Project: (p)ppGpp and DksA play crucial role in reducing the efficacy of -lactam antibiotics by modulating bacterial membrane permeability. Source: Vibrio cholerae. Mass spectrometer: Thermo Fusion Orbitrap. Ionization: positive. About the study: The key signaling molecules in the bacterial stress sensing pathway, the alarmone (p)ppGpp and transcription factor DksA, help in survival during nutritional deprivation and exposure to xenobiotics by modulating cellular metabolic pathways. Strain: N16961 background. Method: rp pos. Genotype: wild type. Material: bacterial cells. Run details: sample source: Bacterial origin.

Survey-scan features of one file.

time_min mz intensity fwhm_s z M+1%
5.66 256.093 1.9e4 12 - -
5.66 307.112 1.1e4 151 - -
5.66 103.039 9.5e3 9 - -
5.66 118.943 7.2e3 18 - -
5.66 125.133 6.3e3 16 - -
5.66 126.100 4.5e3 11 - -
5.69 376.172 1.2e4 12 - -
5.69 237.185 7.1e3 44 - -
5.72 171.063 2.2e4 23 - -
5.72 149.081 1.1e4 25 - -
5.72 234.946 7.3e3 34 - -
5.72 189.112 6.2e3 16 - -
5.72 206.067 5.5e3 12 - -
5.72 248.967 5.2e3 11 - -
5.75 217.143 5.5e3 18 - -
5.75 281.051 5.4e3 21 - -
5.77 235.190 6.9e3 117 - -
5.77 521.136 5.7e3 32 - -
5.77 174.076 5.2e3 18 - -
5.80 431.214 1.7e4 9 - -
5.80 288.192 1.2e4 9 - -
5.80 455.407 1.0e4 206 - -
5.83 316.212 2.3e4 5 - -
5.83 229.068 1.4e4 11 - -
5.83 98.060 6.0e3 14 - -
5.83 158.126 6.0e3 34 - -
5.83 257.211 5.5e3 14 - -
5.86 300.192 2.8e4 9 - -
5.86 314.207 2.1e4 9 - -
5.86 327.008 6.3e3 18 - -
5.86 227.237 5.6e3 44 - -
5.86 112.084 5.5e3 14 - -
5.86 146.974 5.1e3 16 - -
5.89 177.164 1.7e4 501 - -
5.89 111.055 8.5e3 75 - -
5.89 197.117 6.9e3 27 - -
5.89 279.272 6.1e3 14 - -
5.89 226.159 5.8e3 18 - -
5.89 194.147 5.6e3 14 - -
5.92 138.055 2.0e4 39 - -
5.92 195.123 8.4e3 9 - -
5.92 211.133 6.9e3 89 - -
5.92 117.074 6.1e3 14 - -
5.92 83.022 5.9e3 20 - -
5.92 223.097 5.9e3 11 - -
5.95 165.091 2.0e4 23 - -
5.95 130.159 1.9e4 23 - -
5.95 137.030 7.3e3 32 - -
5.95 173.542 6.3e3 12 - -
5.95 119.070 4.7e3 11 - -
5.98 218.183 7.8e3 115 - -
5.98 225.148 6.1e3 37 - -
6.01 133.966 5.8e3 14 - -
6.01 175.097 5.4e3 16 - -
6.01 257.211 5.3e3 12 - -
6.04 348.070 2.9e4 7 - -
6.04 141.091 2.3e4 34 - -
6.04 195.123 1.1e4 30 - -
6.04 112.076 7.9e3 69 - -
6.04 100.039 7.7e3 30 - -
6.04 255.268 5.0e3 23 - -
6.07 159.102 1.1e4 448 - -
6.07 241.205 8.7e3 60 - -
6.07 230.139 8.5e3 11 - -
6.07 169.047 7.1e3 9 - -
6.07 95.060 5.9e3 32 - -
6.07 81.053 5.4e3 11 - -
6.07 229.216 5.1e3 14 - -
6.10 593.158 1.2e4 277 - -
6.10 129.055 1.1e4 30 - -
6.10 156.953 7.2e3 25 - -
6.10 165.139 6.2e3 28 - -
6.10 171.065 6.1e3 32 - -
6.10 313.214 5.4e3 16 - -
6.13 372.106 1.9e4 25 - -
6.13 348.159 1.6e4 257 - -
6.13 316.133 6.8e3 20 - -
6.13 128.115 5.2e3 18 - -
6.16 153.034 3.5e4 291 - -
6.19 261.145 2.3e4 7 - -
6.19 272.230 6.0e3 16 - -
6.19 206.067 5.7e3 35 - -
6.22 248.165 9.1e3 12 - -
6.22 115.087 5.9e3 28 - -
6.25 373.038 4.5e4 9 - -
6.25 368.082 3.0e4 9 - -
6.25 215.089 2.2e4 11 - -
6.25 242.220 5.9e3 44 - -
6.28 150.006 8.9e3 216 - -
6.28 332.280 7.2e3 99 - -
6.28 191.143 6.8e3 11 - -
6.28 218.220 6.6e3 32 - -
6.28 521.136 6.5e3 39 - -
6.31 417.234 3.8e4 5 - -
6.31 144.102 6.3e3 59 - -
6.31 280.097 5.5e3 11 - -
6.34 113.035 5.8e3 21 - -
6.37 183.102 1.7e4 55 - -
6.37 241.180 7.4e3 43 - -
6.37 140.940 6.9e3 37 - -
6.37 201.112 6.8e3 140 - -
6.37 318.144 6.4e3 25 - -
6.37 215.201 6.0e3 35 - -
6.37 191.128 5.3e3 9 - -
6.37 179.107 5.1e3 25 - -
6.40 238.079 8.6e3 202 - -
6.40 251.201 6.6e3 30 - -
6.40 226.097 6.2e3 34 - -
6.40 133.966 5.9e3 30 - -
6.40 134.038 5.1e3 23 - -
6.43 365.709 2.0e4 5 - -
6.43 91.039 1.3e4 255 - -
6.43 161.096 6.9e3 140 - -
6.43 177.956 6.2e3 7 - -
6.43 209.115 5.1e3 7 - -
6.45 306.243 6.5e3 14 - -
6.45 159.982 6.2e3 14 - -
6.45 179.104 5.5e3 25 - -
6.45 229.143 5.2e3 25 - -
6.45 252.189 5.1e3 27 - -
6.45 225.148 5.0e3 12 - -
6.45 174.076 4.6e3 16 - -
6.48 141.091 2.5e4 57 - -
6.48 165.091 1.9e4 12 - -
6.48 203.107 7.4e3 27 - -
6.48 270.251 6.1e3 20 - -
6.48 111.055 5.5e3 11 - -
6.51 273.095 2.8e4 7 - -
6.51 169.086 2.7e4 25 - -
6.51 268.139 1.6e4 7 - -
6.51 191.068 1.1e4 20 - -
6.51 428.382 6.9e3 23 - -
6.51 267.232 6.0e3 16 - -
6.51 594.159 5.7e3 27 - -
6.54 135.023 1.4e4 270 - -
6.54 116.107 1.1e4 140 - -
6.54 195.123 1.0e4 106 - -
6.54 280.097 7.1e3 11 - -
6.54 249.185 6.6e3 18 - -
6.54 313.214 6.0e3 16 - -
6.54 430.088 5.6e3 11 - -
6.54 223.096 5.2e3 16 - -
6.54 153.007 5.1e3 25 - -
6.57 183.101 1.3e4 16 - -
6.57 203.016 9.9e3 133 - -
6.57 227.237 6.6e3 11 - -
6.57 172.097 6.0e3 20 - -
6.57 216.129 5.8e3 9 - -
6.60 255.172 1.2e4 263 - -
6.60 392.288 7.9e3 138 - -
6.60 259.190 7.1e3 131 - -
6.60 327.008 5.9e3 14 - -
6.63 521.817 4.2e4 7 2 46
6.63 165.091 2.0e4 20 - -
6.66 565.333 2.3e4 7 - -
6.69 320.163 1.3e4 9 - -
6.69 129.054 8.2e3 14 - -
6.69 394.347 8.1e3 112 - -
6.69 193.122 7.0e3 128 - -
6.69 175.096 5.9e3 46 - -
6.72 143.070 3.3e4 39 - -
6.72 86.060 1.4e4 308 - -
6.72 239.149 8.1e3 14 - -
6.72 100.039 6.4e3 25 - -
6.72 85.029 5.8e3 21 - -
6.72 158.126 5.7e3 30 - -
6.72 117.074 5.2e3 12 - -
6.75 185.078 2.0e4 12 - -
6.75 165.052 1.2e4 28 - -
6.75 163.097 7.6e3 9 - -
6.75 113.035 5.4e3 7 - -
6.78 328.223 3.7e4 7 - -
6.78 237.182 8.9e3 169 - -
6.78 313.274 7.7e3 108 - -
6.78 191.143 7.0e3 16 - -
6.78 242.220 6.5e3 25 - -
6.78 191.179 5.5e3 12 - -
6.81 149.997 2.0e4 261 - -
6.81 88.969 7.5e3 18 - -
6.81 159.113 7.1e3 48 - -
6.81 181.086 5.7e3 67 - -
6.81 203.059 5.7e3 18 - -
6.84 302.208 1.4e4 7 - -
6.84 171.099 1.4e4 16 - -
6.87 305.269 8.9e3 404 - -
6.87 181.002 8.8e3 216 - -
6.87 169.047 6.2e3 30 - -
6.87 189.112 4.9e3 39 - -
6.90 346.197 2.6e4 12 - -
6.90 129.054 8.9e3 20 - -
6.90 112.076 7.3e3 94 - -
6.90 206.067 6.1e3 18 - -
6.90 156.953 5.6e3 11 - -
6.90 102.009 5.2e3 14 - -
6.93 225.182 1.3e4 246 - -
6.93 234.946 8.0e3 76 - -
6.93 143.959 7.9e3 51 - -
6.93 428.382 5.6e3 14 - -
6.93 225.147 5.5e3 21 - -
6.93 217.143 5.5e3 21 - -
